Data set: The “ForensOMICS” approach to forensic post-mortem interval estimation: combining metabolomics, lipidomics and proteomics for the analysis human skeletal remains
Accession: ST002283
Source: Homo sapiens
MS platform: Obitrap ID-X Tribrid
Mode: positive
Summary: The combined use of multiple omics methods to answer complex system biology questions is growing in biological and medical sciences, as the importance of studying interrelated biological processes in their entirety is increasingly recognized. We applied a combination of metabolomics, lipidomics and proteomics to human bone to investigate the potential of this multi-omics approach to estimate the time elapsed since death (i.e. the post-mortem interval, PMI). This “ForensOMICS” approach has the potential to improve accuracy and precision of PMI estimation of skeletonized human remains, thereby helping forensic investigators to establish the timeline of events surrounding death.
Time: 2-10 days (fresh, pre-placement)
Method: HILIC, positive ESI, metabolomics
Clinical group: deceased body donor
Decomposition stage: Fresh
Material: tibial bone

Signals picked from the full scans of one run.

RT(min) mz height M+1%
2.01 326.3770 1.6e6 18
2.01 251.1844 1.4e6 12
2.01 672.9788 1.1e6 -
2.01 565.4091 9.4e5 57
2.01 832.5028 6.2e5 53
2.01 621.7679 4.4e5 137
2.01 876.5283 4.2e5 -
2.01 309.2048 3.6e5 -
2.03 703.5051 8.5e7 77
2.03 645.4635 4.9e7 67
2.03 587.4216 7.6e5 67
2.03 739.5341 5.5e5 81
2.04 667.4766 5.6e7 67
2.04 631.4478 6.3e5 -
2.04 725.5181 8.9e7 84
2.04 747.5309 7.2e7 78
2.04 689.4893 5.3e7 83
2.04 609.4347 1.3e6 44
2.04 636.9523 8.6e5 -
2.04 631.9496 8.4e5 -
2.04 695.4955 8.3e5 -
2.04 717.0041 8.2e5 -
2.04 653.4611 7.9e5 82
2.04 680.9758 6.1e5 -
2.04 491.3074 5.6e5 38
2.04 694.9924 5.4e5 -
2.04 513.8221 5.0e5 -
2.04 702.5035 4.3e5 -
2.04 256.1899 3.8e5 -
2.05 173.4626 7.5e5 -
2.06 711.5022 2.8e7 71
2.06 519.0407 3.9e6 88
2.07 769.5436 3.4e7 86
2.07 528.0403 5.9e5 -
2.07 513.3654 5.6e5 -
2.07 363.2188 4.6e5 -
2.09 733.5154 2.0e7 74
2.09 173.4599 1.2e6 -
2.09 675.4736 6.5e5 69
2.09 557.3457 3.8e5 -
